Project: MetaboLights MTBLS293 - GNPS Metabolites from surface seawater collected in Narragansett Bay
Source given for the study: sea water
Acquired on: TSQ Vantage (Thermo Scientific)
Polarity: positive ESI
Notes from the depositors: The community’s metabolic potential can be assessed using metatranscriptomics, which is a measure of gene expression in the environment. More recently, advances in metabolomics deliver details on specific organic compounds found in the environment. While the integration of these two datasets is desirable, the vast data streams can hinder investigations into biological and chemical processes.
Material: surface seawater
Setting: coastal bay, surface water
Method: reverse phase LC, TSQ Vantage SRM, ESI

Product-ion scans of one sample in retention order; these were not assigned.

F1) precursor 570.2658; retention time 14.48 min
(246.284 : 0.16); (321.342 : 0.34); (347.174 : 0.16); (372.914 : 0.23); (374.178 : 0.29); (399.081 : 0.22); (471.531 : 0.20); (494.128 : 0.38); (507.125 : 0.12); (513.105 : 0.23); (518.297 : 0.54); (535.100 : 0.21); (535.932 : 0.38); (541.746 : 0.34); (550.833 : 0.75); (552.842 : 1.00); (553.455 : 0.90); (554.017 : 0.21)

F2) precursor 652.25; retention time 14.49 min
(238.240 : 0.04); (267.220 : 0.05); (321.111 : 0.05); (335.106 : 0.34); (370.237 : 0.04); (402.212 : 0.12); (461.284 : 0.03); (468.310 : 0.05); (475.566 : 0.10); (487.230 : 0.18); (505.080 : 1.00); (515.544 : 0.08); (577.254 : 0.13); (593.793 : 0.06); (624.010 : 0.04); (633.551 : 0.14); (634.355 : 0.20); (643.808 : 0.05)

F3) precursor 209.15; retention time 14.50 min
(108.920 : 0.35); (122.907 : 0.09); (126.970 : 0.11); (134.940 : 0.14); (152.942 : 0.18); (167.840 : 0.04); (173.034 : 0.09); (181.093 : 0.03); (191.003 : 1.00)

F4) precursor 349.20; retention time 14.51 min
(151.194 : 0.04); (207.151 : 0.11); (220.956 : 0.05); (233.013 : 0.13); (251.122 : 0.09); (257.156 : 0.10); (273.081 : 0.08); (278.335 : 0.04); (279.072 : 0.22); (286.099 : 0.04); (289.212 : 0.08); (290.311 : 0.08); (291.332 : 0.08); (303.090 : 0.11); (308.035 : 0.11); (313.093 : 0.30); (317.301 : 0.04); (331.120 : 1.00)

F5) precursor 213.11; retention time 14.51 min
(87.960 : 0.07); (118.997 : 0.05); (145.006 : 0.03); (149.094 : 0.05); (150.024 : 0.05); (153.118 : 0.03); (157.095 : 0.04); (166.868 : 1.00); (169.070 : 0.06); (171.122 : 0.03); (171.952 : 0.16); (177.154 : 0.04); (181.106 : 0.08); (185.180 : 0.10); (192.032 : 0.03); (194.140 : 0.14); (195.002 : 0.62); (196.088 : 0.04)

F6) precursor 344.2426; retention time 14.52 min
(170.907 : 0.05); (210.964 : 0.12); (211.929 : 0.23); (230.060 : 0.05); (238.257 : 0.05); (253.103 : 0.06); (256.198 : 0.15); (274.181 : 0.59); (285.001 : 0.10); (292.076 : 1.00); (303.995 : 0.05); (309.310 : 0.05); (310.000 : 0.75); (313.108 : 0.05); (317.009 : 0.05); (326.896 : 0.22); (327.405 : 0.19); (328.295 : 0.05)

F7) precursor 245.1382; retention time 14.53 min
(82.987 : 0.02); (96.975 : 0.03); (100.968 : 0.04); (110.912 : 0.47); (122.987 : 0.02); (124.920 : 0.08); (128.902 : 0.19); (169.033 : 0.75); (187.090 : 1.00); (200.042 : 0.07); (227.100 : 0.58)

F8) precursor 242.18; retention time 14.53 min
(102.044 : 0.06); (116.090 : 0.10); (119.963 : 0.14); (148.021 : 0.16); (153.894 : 0.09); (180.960 : 0.07); (181.788 : 0.07); (183.156 : 0.13); (184.162 : 0.07); (195.802 : 0.38); (201.016 : 0.45); (206.249 : 0.08); (210.097 : 0.07); (212.992 : 0.11); (221.052 : 0.16); (224.022 : 1.00); (224.938 : 0.66); (226.853 : 0.19)

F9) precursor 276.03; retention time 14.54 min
(100.032 : 0.05); (159.082 : 0.05); (167.816 : 0.05); (183.224 : 0.04); (190.110 : 0.08); (195.984 : 0.09); (206.064 : 0.06); (211.249 : 0.06); (215.052 : 0.62); (216.101 : 0.13); (217.198 : 0.04); (232.141 : 0.13); (234.204 : 0.08); (234.899 : 1.00); (247.280 : 0.06); (257.135 : 0.17); (258.061 : 0.67); (258.983 : 0.09)

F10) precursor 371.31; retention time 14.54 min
(111.094 : 0.05); (128.992 : 0.43); (146.914 : 0.47); (176.011 : 0.06); (223.084 : 0.05); (227.046 : 0.04); (240.967 : 0.26); (256.948 : 0.05); (259.010 : 1.00); (265.066 : 0.04); (295.076 : 0.05); (325.139 : 0.16); (329.175 : 0.05); (334.889 : 0.15); (339.255 : 0.04); (341.319 : 0.09); (353.113 : 0.53); (354.789 : 0.06)

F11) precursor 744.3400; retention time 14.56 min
(293.347 : 0.20); (391.268 : 0.16); (465.952 : 0.14); (472.212 : 0.18); (572.562 : 0.12); (582.775 : 0.28); (594.824 : 0.17); (615.376 : 0.11); (616.338 : 0.09); (659.139 : 0.13); (672.044 : 0.08); (708.426 : 0.10); (709.095 : 1.00); (725.820 : 0.11); (726.457 : 0.23)

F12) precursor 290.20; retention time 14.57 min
(135.115 : 0.10); (145.875 : 0.05); (165.155 : 0.07); (179.007 : 0.05); (180.056 : 0.15); (205.185 : 0.10); (231.090 : 0.08); (233.766 : 0.08); (237.234 : 0.11); (245.006 : 0.89); (248.138 : 0.22); (249.057 : 0.20); (254.069 : 0.18); (255.146 : 0.07); (266.920 : 0.14); (272.119 : 0.50); (272.981 : 1.00); (280.828 : 0.30)

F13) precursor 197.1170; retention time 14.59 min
(107.013 : 0.04); (132.980 : 0.02); (135.015 : 0.59); (161.021 : 0.15); (179.002 : 1.00)

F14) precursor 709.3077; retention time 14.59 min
(211.159 : 0.21); (262.951 : 0.10); (303.363 : 0.09); (373.192 : 0.24); (383.104 : 0.26); (414.214 : 0.11); (517.036 : 0.06); (540.121 : 0.07); (546.995 : 0.12); (558.227 : 0.11); (575.169 : 0.11); (581.347 : 0.17); (617.079 : 1.00); (617.626 : 0.24); (663.090 : 0.18); (671.068 : 0.07); (673.019 : 0.21); (691.223 : 0.39)

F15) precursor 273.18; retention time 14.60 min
(118.992 : 0.05); (144.983 : 0.11); (156.992 : 0.05); (159.061 : 0.11); (161.071 : 0.07); (171.120 : 0.19); (172.974 : 0.06); (175.012 : 0.06); (184.919 : 0.07); (189.061 : 0.08); (195.121 : 0.07); (199.130 : 0.08); (209.242 : 0.11); (211.217 : 0.07); (213.114 : 0.24); (227.089 : 0.19); (237.167 : 0.37); (255.086 : 1.00)

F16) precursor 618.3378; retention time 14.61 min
(184.220 : 0.03); (462.527 : 0.08); (463.254 : 0.07); (483.944 : 0.03); (502.365 : 0.37); (547.137 : 0.02); (553.467 : 0.04); (564.095 : 0.07); (582.314 : 0.53); (583.045 : 0.05); (599.183 : 0.03); (600.345 : 1.00)

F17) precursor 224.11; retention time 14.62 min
(93.075 : 0.04); (115.121 : 0.03); (121.046 : 0.08); (147.896 : 0.05); (160.090 : 0.04); (164.104 : 0.19); (165.040 : 0.80); (167.081 : 0.11); (168.086 : 0.06); (177.159 : 0.12); (178.013 : 0.40); (180.180 : 0.08); (181.013 : 0.17); (182.210 : 0.06); (182.976 : 0.86); (203.243 : 0.48); (206.042 : 1.00); (207.119 : 0.24)

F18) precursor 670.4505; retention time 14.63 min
(290.755 : 0.25); (325.051 : 0.10); (336.884 : 0.25); (369.195 : 0.08); (371.195 : 0.11); (381.153 : 0.15); (409.285 : 0.21); (453.168 : 0.15); (486.722 : 0.22); (523.427 : 0.15); (556.566 : 0.15); (589.077 : 0.55); (596.845 : 0.35); (614.201 : 0.10); (634.183 : 1.00); (635.113 : 0.27); (652.136 : 0.29); (653.160 : 0.21)

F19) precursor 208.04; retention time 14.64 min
(106.990 : 0.08); (126.032 : 0.08); (135.060 : 0.06); (147.088 : 0.32); (149.069 : 0.46); (152.066 : 0.06); (162.092 : 0.09); (166.109 : 0.30); (166.874 : 0.85); (171.897 : 0.34); (178.116 : 0.06); (180.119 : 0.21); (184.963 : 0.53); (187.173 : 0.11); (190.106 : 1.00); (191.117 : 0.25); (193.226 : 0.06); (195.971 : 0.23)

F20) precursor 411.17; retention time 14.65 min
(239.150 : 0.10); (281.160 : 0.08); (312.092 : 0.09); (330.343 : 0.10); (338.307 : 0.12); (348.111 : 0.28); (351.139 : 0.10); (358.162 : 0.08); (363.029 : 0.10); (365.050 : 1.00); (366.156 : 0.15); (369.227 : 0.86); (375.173 : 0.08); (375.967 : 0.09); (379.196 : 0.11); (392.171 : 0.22); (393.095 : 0.73); (394.223 : 0.10)

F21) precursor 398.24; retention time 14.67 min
(134.967 : 0.62); (155.079 : 0.02); (220.248 : 1.00); (299.028 : 0.05); (316.116 : 0.02); (317.101 : 0.04); (335.120 : 0.27); (345.294 : 0.02); (353.213 : 0.03); (362.938 : 0.09); (380.025 : 0.10); (380.819 : 0.03)

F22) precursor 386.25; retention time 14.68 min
(131.017 : 0.19); (172.141 : 0.19); (177.165 : 0.30); (180.845 : 0.16); (200.070 : 0.21); (200.936 : 0.19); (254.170 : 0.20); (255.162 : 0.36); (306.170 : 0.17); (315.138 : 0.53); (317.961 : 0.15); (323.246 : 0.93); (333.133 : 0.60); (340.191 : 0.22); (341.284 : 0.15); (351.118 : 1.00); (368.199 : 0.29); (368.994 : 0.23)

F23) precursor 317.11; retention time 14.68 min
(186.910 : 0.06); (197.037 : 0.04); (202.899 : 0.05); (205.023 : 0.06); (211.219 : 0.04); (215.195 : 0.07); (223.256 : 0.04); (227.134 : 0.12); (235.176 : 0.04); (245.077 : 0.31); (263.089 : 0.12); (271.013 : 0.08); (272.024 : 0.06); (275.264 : 0.05); (281.086 : 0.30); (298.347 : 0.06); (299.054 : 1.00); (308.326 : 0.04)

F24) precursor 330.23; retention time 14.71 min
(139.962 : 0.21); (158.101 : 0.17); (165.015 : 0.37); (185.129 : 0.34); (206.143 : 0.36); (225.014 : 0.83); (259.275 : 0.28); (263.203 : 0.32); (266.185 : 0.48); (266.873 : 0.37); (277.307 : 0.98); (284.227 : 0.42); (285.010 : 0.67); (287.932 : 0.16); (289.031 : 0.18); (292.140 : 0.21); (295.115 : 0.67); (312.016 : 1.00)

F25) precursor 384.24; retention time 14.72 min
(147.000 : 0.02); (155.074 : 0.08); (163.138 : 0.02); (176.814 : 0.05); (210.958 : 0.03); (221.172 : 0.02); (238.865 : 0.02); (260.912 : 0.14); (313.213 : 0.03); (320.894 : 1.00); (331.037 : 0.12); (337.940 : 0.04); (343.129 : 0.02); (344.984 : 0.04); (348.309 : 0.04); (348.988 : 0.11); (366.201 : 0.17); (366.948 : 0.13)

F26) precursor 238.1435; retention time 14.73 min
(80.907 : 0.04); (94.863 : 0.04); (110.902 : 0.09); (132.951 : 0.08); (137.150 : 0.04); (153.151 : 0.06); (155.103 : 0.04); (162.976 : 0.11); (164.935 : 0.05); (179.069 : 0.20); (181.150 : 0.08); (196.931 : 0.28); (197.903 : 0.18); (203.045 : 0.10); (207.090 : 0.04); (211.048 : 0.16); (218.102 : 0.14); (221.065 : 1.00)

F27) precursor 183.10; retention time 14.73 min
(101.060 : 0.02); (105.060 : 0.02); (109.056 : 0.02); (122.907 : 0.10); (136.987 : 0.09); (139.105 : 0.05); (141.009 : 0.08); (141.905 : 0.82); (147.191 : 0.10); (151.010 : 0.07); (154.978 : 0.12); (161.054 : 0.08); (162.041 : 0.06); (164.938 : 1.00); (168.101 : 0.04)

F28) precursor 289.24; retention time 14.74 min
(167.080 : 0.03); (171.924 : 0.03); (173.044 : 0.04); (175.108 : 0.06); (196.970 : 0.12); (206.930 : 0.07); (215.146 : 0.09); (217.210 : 0.03); (220.973 : 0.14); (225.115 : 0.07); (229.056 : 0.07); (232.969 : 0.04); (243.105 : 0.07); (245.258 : 0.05); (247.154 : 0.14); (247.822 : 0.06); (253.202 : 0.10); (271.030 : 1.00)

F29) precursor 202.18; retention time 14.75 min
(100.076 : 0.07); (118.905 : 0.05); (119.907 : 0.05); (130.049 : 0.23); (142.048 : 1.00); (145.929 : 0.07); (151.074 : 0.13); (159.989 : 0.12); (161.024 : 0.10); (161.893 : 0.06); (170.051 : 0.37); (173.077 : 0.06); (181.151 : 0.35); (182.011 : 0.12); (184.084 : 0.87); (185.141 : 0.83); (189.917 : 0.21); (193.069 : 0.08)

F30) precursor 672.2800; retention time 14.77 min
(344.100 : 0.35); (354.250 : 0.09); (422.972 : 0.12); (443.288 : 0.14); (488.428 : 0.36); (551.456 : 0.10); (567.453 : 0.08); (583.286 : 0.09); (594.265 : 0.30); (600.328 : 1.00); (625.863 : 0.26); (628.341 : 0.30); (630.376 : 0.10); (632.528 : 0.13); (642.083 : 0.04); (651.859 : 0.20); (653.281 : 0.68); (654.168 : 1.00)

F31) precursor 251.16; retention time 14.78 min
(116.988 : 0.06); (131.074 : 0.03); (133.051 : 0.03); (137.148 : 0.05); (153.069 : 0.04); (163.019 : 0.11); (167.058 : 0.12); (172.954 : 0.06); (175.023 : 0.05); (177.103 : 0.04); (181.047 : 0.09); (191.131 : 0.07); (192.986 : 0.05); (204.931 : 0.05); (207.047 : 0.07); (215.061 : 0.22); (223.227 : 0.04); (233.103 : 1.00)

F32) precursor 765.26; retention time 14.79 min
(265.015 : 0.12); (319.155 : 0.04); (354.791 : 0.06); (357.115 : 0.62); (375.235 : 0.09); (408.978 : 0.04); (433.425 : 0.05); (540.930 : 0.09); (593.071 : 0.05); (666.930 : 0.07); (669.362 : 0.04); (673.137 : 0.44); (683.014 : 0.07); (691.278 : 0.78); (695.172 : 0.26); (731.762 : 0.05); (747.168 : 1.00); (747.933 : 0.19)

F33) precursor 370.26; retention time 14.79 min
(259.139 : 0.22); (265.261 : 0.15); (291.027 : 0.11); (295.121 : 0.10); (299.071 : 0.99); (310.087 : 0.12); (317.150 : 0.86); (321.061 : 0.12); (325.157 : 0.27); (328.143 : 0.45); (329.240 : 0.11); (333.966 : 0.33); (335.374 : 0.13); (351.260 : 0.34); (352.174 : 1.00); (353.242 : 0.34); (355.379 : 0.12); (361.405 : 0.17)

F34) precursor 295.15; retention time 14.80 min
(132.909 : 0.04); (151.145 : 0.04); (159.182 : 0.06); (175.058 : 0.17); (185.117 : 0.12); (197.137 : 0.08); (203.074 : 0.13); (217.042 : 0.05); (221.190 : 0.08); (244.998 : 0.09); (249.199 : 0.11); (251.264 : 0.05); (253.948 : 0.11); (259.135 : 0.35); (262.123 : 0.04); (263.116 : 0.31); (277.056 : 1.00); (277.862 : 0.07)

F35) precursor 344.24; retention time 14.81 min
(153.158 : 0.07); (161.098 : 0.03); (171.001 : 0.24); (192.970 : 0.16); (210.912 : 0.86); (233.119 : 0.05); (237.121 : 0.10); (239.115 : 0.03); (255.133 : 0.13); (263.124 : 0.06); (273.062 : 0.43); (281.148 : 0.05); (291.055 : 1.00); (299.059 : 0.03); (308.042 : 0.09); (308.964 : 0.98); (326.170 : 0.17); (326.766 : 0.04)

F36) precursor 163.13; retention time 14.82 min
(73.033 : 0.03); (88.887 : 0.25); (90.938 : 0.12); (100.950 : 0.08); (105.038 : 0.04); (106.938 : 1.00); (117.086 : 0.09); (118.994 : 0.03); (120.935 : 0.35); (121.877 : 0.23); (134.918 : 0.22); (139.956 : 0.06); (141.977 : 0.05); (144.948 : 0.28); (151.156 : 0.03)

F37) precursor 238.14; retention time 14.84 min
(88.041 : 0.04); (111.989 : 0.07); (113.031 : 0.03); (149.069 : 0.08); (151.038 : 0.06); (152.027 : 0.04); (153.081 : 0.07); (160.142 : 0.04); (171.031 : 0.08); (181.232 : 0.17); (190.960 : 0.04); (196.232 : 0.09); (197.200 : 0.04); (201.884 : 0.03); (206.171 : 0.16); (210.024 : 0.15); (217.125 : 0.07); (220.102 : 1.00)

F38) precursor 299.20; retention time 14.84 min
(143.032 : 0.06); (171.030 : 0.14); (183.062 : 0.12); (185.072 : 0.16); (197.158 : 0.12); (199.117 : 0.20); (211.141 : 0.11); (215.075 : 0.08); (221.092 : 0.11); (225.177 : 0.14); (235.198 : 0.06); (237.083 : 0.13); (239.146 : 0.23); (253.126 : 0.26); (257.276 : 0.10); (263.148 : 0.58); (271.081 : 0.09); (281.163 : 1.00)

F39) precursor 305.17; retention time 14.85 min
(123.017 : 0.04); (150.983 : 0.94); (175.028 : 0.03); (189.084 : 0.22); (203.171 : 0.02); (207.094 : 1.00); (213.146 : 0.04); (221.088 : 0.04); (231.066 : 0.03); (249.075 : 0.22); (251.166 : 0.03); (258.808 : 0.03); (269.318 : 0.07); (277.051 : 0.26); (281.962 : 0.02); (287.111 : 0.54)

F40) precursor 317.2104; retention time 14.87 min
(121.101 : 0.04); (137.142 : 0.07); (149.040 : 0.05); (190.196 : 0.04); (204.108 : 0.05); (206.179 : 0.03); (216.958 : 0.04); (237.030 : 0.04); (254.155 : 0.04); (256.171 : 0.04); (258.191 : 0.03); (264.188 : 0.07); (272.217 : 0.10); (272.951 : 0.09); (276.201 : 0.05); (282.146 : 0.13); (300.194 : 1.00); (309.186 : 0.08)

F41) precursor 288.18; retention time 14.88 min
(135.024 : 0.02); (225.170 : 0.04); (242.110 : 0.05); (242.940 : 0.05); (247.156 : 0.15); (253.265 : 0.04); (256.304 : 0.02); (258.323 : 0.02); (269.780 : 0.02); (270.284 : 0.13); (270.904 : 1.00); (279.168 : 0.02)

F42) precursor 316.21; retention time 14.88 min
(183.908 : 0.02); (186.202 : 0.03); (218.042 : 0.05); (235.025 : 0.15); (242.058 : 0.04); (252.959 : 0.61); (262.971 : 0.04); (270.265 : 0.07); (270.991 : 1.00); (275.701 : 0.03); (280.317 : 0.02); (281.073 : 0.09); (298.198 : 0.18); (307.802 : 0.04)

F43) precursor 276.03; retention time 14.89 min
(161.112 : 0.09); (174.036 : 0.02); (177.003 : 0.07); (180.129 : 0.03); (188.992 : 0.14); (199.973 : 0.02); (214.975 : 0.31); (216.154 : 0.27); (231.149 : 0.19); (234.902 : 1.00); (240.937 : 0.13); (247.200 : 0.06); (248.297 : 0.09); (252.977 : 0.07); (257.193 : 0.56); (258.103 : 0.35); (259.055 : 0.16); (267.215 : 0.19)

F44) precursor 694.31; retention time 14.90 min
(358.134 : 0.11); (512.280 : 0.06); (556.815 : 0.04); (560.010 : 0.04); (602.264 : 0.05); (636.908 : 0.03); (640.898 : 0.08); (658.334 : 0.02); (676.098 : 1.00); (676.930 : 0.11)

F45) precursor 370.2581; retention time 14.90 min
(128.924 : 0.53); (146.917 : 0.53); (201.197 : 0.08); (240.273 : 0.09); (240.790 : 0.28); (242.967 : 0.10); (258.946 : 0.94); (267.324 : 0.09); (282.225 : 0.12); (300.301 : 0.98); (317.257 : 0.52); (318.098 : 0.09); (324.918 : 0.17); (329.284 : 0.10); (335.274 : 0.18); (353.108 : 1.00); (354.049 : 0.15); (362.060 : 0.12)

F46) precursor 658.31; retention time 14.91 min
(191.059 : 0.16); (473.158 : 0.37); (482.037 : 0.20); (506.788 : 0.12); (515.109 : 0.09); (533.281 : 0.17); (565.183 : 0.21); (602.281 : 0.09); (613.702 : 0.05); (620.688 : 0.18); (639.157 : 0.21); (640.074 : 1.00); (640.838 : 0.46)

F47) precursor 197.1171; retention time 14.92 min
(106.958 : 0.04); (133.007 : 0.03); (135.028 : 0.60); (160.987 : 0.15); (179.028 : 1.00)

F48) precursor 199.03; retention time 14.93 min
(80.961 : 0.37); (82.940 : 0.73); (92.949 : 0.38); (94.958 : 0.37); (96.966 : 0.75); (99.954 : 0.23); (106.976 : 0.47); (110.944 : 0.33); (114.085 : 0.29); (121.104 : 0.39); (124.919 : 0.18); (135.059 : 0.43); (143.000 : 0.18); (156.944 : 0.19); (157.950 : 0.76); (163.089 : 0.26); (180.113 : 0.31); (180.986 : 1.00)

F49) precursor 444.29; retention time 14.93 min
(130.902 : 0.21); (265.046 : 0.16); (293.167 : 0.22); (304.687 : 0.16); (309.246 : 0.17); (316.147 : 0.19); (363.175 : 0.39); (373.243 : 0.41); (381.145 : 0.28); (384.981 : 0.23); (388.224 : 0.16); (391.177 : 1.00); (398.919 : 0.24); (403.943 : 0.21); (409.229 : 0.73); (425.820 : 0.37); (426.745 : 0.48); (435.040 : 0.38)

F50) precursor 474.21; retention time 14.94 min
(267.059 : 0.24); (345.849 : 0.21); (354.120 : 0.36); (360.970 : 0.27); (370.202 : 0.42); (374.264 : 1.00); (392.154 : 0.43); (393.202 : 0.30); (395.332 : 0.22); (428.372 : 0.65); (429.010 : 0.28); (437.089 : 0.48); (438.353 : 0.25); (438.992 : 0.25); (450.551 : 0.31); (455.231 : 0.54); (457.221 : 0.27); (464.487 : 0.36)

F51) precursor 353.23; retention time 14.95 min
(154.999 : 0.06); (210.875 : 0.08); (225.108 : 0.08); (245.012 : 0.07); (259.217 : 0.14); (260.841 : 0.09); (263.297 : 0.07); (277.100 : 0.08); (281.176 : 0.11); (293.151 : 0.05); (299.057 : 0.18); (307.312 : 0.14); (308.266 : 0.10); (317.163 : 0.51); (321.075 : 0.05); (334.326 : 0.05); (335.063 : 1.00); (337.275 : 0.06)

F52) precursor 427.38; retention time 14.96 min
(128.905 : 0.32); (227.126 : 0.10); (229.159 : 0.06); (268.328 : 0.05); (268.993 : 1.00); (287.128 : 0.22); (301.028 : 0.05); (315.113 : 0.10); (332.041 : 0.04); (346.234 : 0.06); (364.263 : 0.08); (373.240 : 0.13); (381.154 : 0.07); (391.293 : 0.62); (392.255 : 0.09); (407.332 : 0.04); (408.908 : 0.19); (409.790 : 0.06)

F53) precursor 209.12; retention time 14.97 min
(121.049 : 0.04); (122.996 : 0.03); (127.165 : 0.18); (131.013 : 0.03); (132.932 : 0.10); (135.056 : 0.03); (144.985 : 0.03); (149.124 : 0.13); (151.108 : 0.05); (152.886 : 0.04); (163.050 : 0.14); (167.154 : 0.07); (167.963 : 0.04); (173.127 : 0.04); (180.812 : 0.09); (191.026 : 1.00); (194.160 : 0.04); (196.809 : 0.11)

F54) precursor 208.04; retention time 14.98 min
(73.905 : 0.08); (123.137 : 0.10); (124.065 : 0.08); (126.108 : 0.05); (148.062 : 0.12); (148.964 : 0.44); (152.156 : 0.23); (165.832 : 0.11); (166.844 : 1.00); (172.158 : 0.08); (179.049 : 0.22); (180.034 : 0.27); (184.838 : 0.37); (187.023 : 0.24); (190.057 : 0.83); (191.117 : 0.15); (193.083 : 0.10); (198.935 : 0.19)

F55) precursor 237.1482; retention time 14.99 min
(131.031 : 0.09); (134.943 : 0.10); (136.994 : 0.06); (149.180 : 0.10); (153.079 : 0.07); (159.036 : 0.90); (161.144 : 0.07); (162.986 : 0.15); (172.859 : 0.06); (176.999 : 0.39); (181.030 : 0.28); (183.181 : 0.08); (191.129 : 0.14); (193.043 : 0.05); (195.051 : 0.14); (201.118 : 0.30); (209.139 : 0.07); (219.140 : 1.00)

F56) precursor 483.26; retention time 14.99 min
(229.189 : 0.04); (255.194 : 0.04); (303.305 : 0.07); (305.339 : 0.04); (321.228 : 1.00); (324.954 : 0.03); (345.291 : 0.12); (363.136 : 0.11); (391.263 : 0.05); (399.362 : 0.05); (411.174 : 0.13); (421.264 : 0.07); (429.089 : 0.34); (437.105 : 0.06); (447.282 : 0.47); (464.396 : 0.07); (465.156 : 0.55); (474.182 : 0.09)

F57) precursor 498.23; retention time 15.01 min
(258.780 : 0.12); (323.336 : 0.20); (329.151 : 0.12); (349.195 : 0.14); (382.197 : 0.17); (392.413 : 0.22); (400.170 : 0.54); (426.751 : 0.18); (453.057 : 0.24); (461.763 : 0.18); (462.752 : 0.15); (475.292 : 0.23); (479.703 : 1.00); (480.304 : 0.23); (480.898 : 0.37); (486.229 : 0.46); (488.311 : 0.26); (490.125 : 0.13)

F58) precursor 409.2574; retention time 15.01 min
(183.007 : 0.13); (187.039 : 0.05); (195.003 : 0.05); (201.156 : 0.08); (211.230 : 0.05); (225.196 : 0.06); (228.942 : 0.08); (263.148 : 0.05); (281.169 : 0.15); (293.112 : 0.29); (299.102 : 0.17); (317.144 : 0.06); (328.145 : 0.06); (331.192 : 0.08); (355.350 : 0.07); (373.202 : 0.68); (384.265 : 0.06); (391.160 : 1.00)

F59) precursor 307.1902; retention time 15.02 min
(108.915 : 0.21); (126.950 : 0.03); (136.885 : 0.05); (150.946 : 0.05); (154.879 : 0.02); (171.068 : 0.03); (179.108 : 0.04); (195.118 : 0.04); (207.054 : 0.03); (233.214 : 0.06); (245.147 : 0.03); (261.208 : 0.06); (265.208 : 0.02); (271.097 : 0.23); (275.170 : 0.02); (289.008 : 1.00); (290.162 : 0.13); (297.777 : 0.02)

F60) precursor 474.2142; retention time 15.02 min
(235.092 : 0.14); (277.121 : 0.29); (312.884 : 0.14); (317.264 : 0.44); (329.243 : 0.16); (351.024 : 0.17); (367.373 : 0.13); (374.225 : 0.25); (375.241 : 0.18); (379.109 : 0.18); (379.836 : 0.25); (403.261 : 0.24); (416.115 : 0.15); (429.056 : 0.52); (437.431 : 0.26); (456.262 : 0.31); (457.024 : 1.00); (458.161 : 0.25)

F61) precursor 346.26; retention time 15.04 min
(124.985 : 0.05); (154.950 : 0.15); (172.904 : 0.79); (213.194 : 0.28); (269.027 : 0.07); (275.129 : 0.39); (283.191 : 0.07); (286.186 : 0.06); (290.266 : 0.08); (293.261 : 1.00); (301.068 : 0.07); (304.168 : 0.05); (306.981 : 0.05); (310.028 : 0.11); (311.006 : 0.90); (314.071 : 0.11); (328.001 : 0.12); (329.089 : 0.12)

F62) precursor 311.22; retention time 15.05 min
(108.993 : 0.03); (168.095 : 0.03); (171.130 : 0.02); (197.027 : 0.03); (211.218 : 0.03); (219.262 : 0.02); (233.233 : 0.05); (235.130 : 0.02); (237.298 : 0.03); (239.200 : 0.03); (251.115 : 0.10); (265.141 : 0.03); (269.238 : 0.06); (269.825 : 0.02); (275.128 : 0.53); (279.106 : 0.15); (293.091 : 1.00)

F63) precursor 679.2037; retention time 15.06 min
(356.911 : 0.12); (599.150 : 0.36); (601.124 : 0.13); (617.271 : 0.04); (635.195 : 1.00); (636.274 : 0.11); (661.197 : 0.08)

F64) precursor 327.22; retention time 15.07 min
(132.902 : 0.04); (167.072 : 0.08); (171.012 : 0.03); (202.996 : 0.03); (212.814 : 0.02); (233.098 : 0.07); (235.032 : 0.02); (240.770 : 0.03); (251.035 : 0.06); (257.266 : 0.02); (273.156 : 0.26); (281.059 : 0.02); (285.930 : 0.05); (286.722 : 0.02); (291.128 : 0.28); (296.865 : 0.06); (309.100 : 1.00)

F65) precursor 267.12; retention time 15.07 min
(82.892 : 0.03); (95.091 : 0.02); (108.866 : 0.03); (121.141 : 0.03); (165.150 : 0.03); (166.925 : 0.05); (175.070 : 0.12); (189.009 : 0.02); (191.140 : 0.04); (203.053 : 0.03); (207.110 : 0.05); (210.881 : 0.04); (221.060 : 0.11); (223.084 : 0.02); (224.123 : 0.04); (225.037 : 0.10); (231.196 : 0.14); (249.075 : 1.00)

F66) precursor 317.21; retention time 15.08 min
(137.121 : 0.09); (145.094 : 0.13); (156.986 : 0.08); (160.941 : 0.13); (163.079 : 0.06); (187.167 : 0.10); (189.062 : 0.13); (199.173 : 0.11); (235.228 : 0.07); (249.242 : 0.08); (253.157 : 0.10); (259.032 : 0.08); (263.173 : 0.16); (271.178 : 0.14); (281.176 : 0.25); (289.000 : 0.09); (299.138 : 1.00); (308.220 : 0.08)

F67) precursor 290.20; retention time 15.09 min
(168.170 : 0.07); (202.093 : 0.07); (205.223 : 0.06); (208.920 : 0.07); (222.979 : 0.06); (229.065 : 0.36); (236.196 : 0.06); (243.215 : 0.07); (244.147 : 0.06); (245.115 : 1.00); (245.786 : 0.05); (248.989 : 0.18); (254.095 : 0.06); (256.966 : 0.11); (260.307 : 0.11); (262.179 : 0.19); (272.102 : 0.44); (272.940 : 0.08)

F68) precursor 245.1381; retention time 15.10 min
(169.887 : 0.03); (187.045 : 0.35); (188.064 : 1.00); (228.083 : 0.07); (229.081 : 0.19)

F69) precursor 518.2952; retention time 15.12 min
(303.233 : 0.11); (347.392 : 0.56); (365.325 : 0.17); (373.961 : 0.24); (436.323 : 0.22); (440.008 : 0.18); (447.119 : 0.27); (456.808 : 0.29); (458.921 : 0.24); (465.445 : 0.27); (466.371 : 0.11); (476.666 : 0.17); (481.907 : 0.49); (482.969 : 1.00); (500.301 : 0.54); (501.214 : 0.82); (509.268 : 0.35); (509.799 : 0.31)

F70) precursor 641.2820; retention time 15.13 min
(273.123 : 0.37); (305.246 : 0.14); (322.944 : 0.19); (339.752 : 0.18); (397.316 : 0.24); (434.161 : 0.27); (494.172 : 0.20); (519.007 : 0.35); (543.149 : 0.39); (561.473 : 0.50); (571.854 : 0.46); (581.000 : 0.41); (595.365 : 0.28); (597.279 : 0.56); (605.714 : 0.14); (623.040 : 1.00); (624.237 : 0.21); (629.037 : 0.17)

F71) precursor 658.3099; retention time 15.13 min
(284.792 : 0.16); (321.029 : 0.20); (346.905 : 0.20); (379.221 : 0.24); (523.785 : 0.21); (545.035 : 0.20); (566.139 : 0.35); (575.082 : 0.31); (591.092 : 0.24); (592.531 : 0.75); (597.137 : 0.32); (605.157 : 0.16); (614.141 : 0.34); (615.432 : 0.23); (623.162 : 1.00); (641.129 : 0.69); (642.579 : 0.76); (649.764 : 0.51)

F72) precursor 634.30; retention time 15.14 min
(299.363 : 0.02); (319.317 : 0.05); (381.231 : 0.05); (417.291 : 0.12); (435.410 : 0.03); (500.210 : 0.24); (517.974 : 0.30); (531.924 : 0.04); (573.233 : 0.13); (580.347 : 0.03); (588.536 : 0.02); (592.802 : 0.03); (597.762 : 0.18); (598.282 : 0.27); (605.397 : 0.03); (611.711 : 0.08); (616.036 : 1.00)

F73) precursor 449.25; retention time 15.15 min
(265.095 : 0.42); (293.173 : 0.06); (309.185 : 0.04); (351.279 : 0.67); (352.192 : 0.15); (373.173 : 0.04); (375.132 : 0.09); (379.136 : 1.00); (380.271 : 0.12); (390.055 : 0.05); (395.353 : 0.06); (403.112 : 0.19); (412.990 : 0.10); (424.817 : 0.07); (430.241 : 0.04); (431.139 : 0.38); (432.364 : 0.10); (438.171 : 0.04)

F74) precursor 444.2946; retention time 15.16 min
(272.205 : 0.11); (293.240 : 0.17); (294.182 : 0.17); (317.655 : 0.19); (349.074 : 0.08); (374.371 : 0.62); (381.125 : 0.12); (382.299 : 0.17); (392.134 : 0.84); (399.112 : 0.22); (399.985 : 0.14); (403.995 : 0.14); (407.185 : 0.08); (408.999 : 0.31); (418.189 : 0.14); (426.734 : 0.34); (427.291 : 1.00); (428.137 : 0.27)
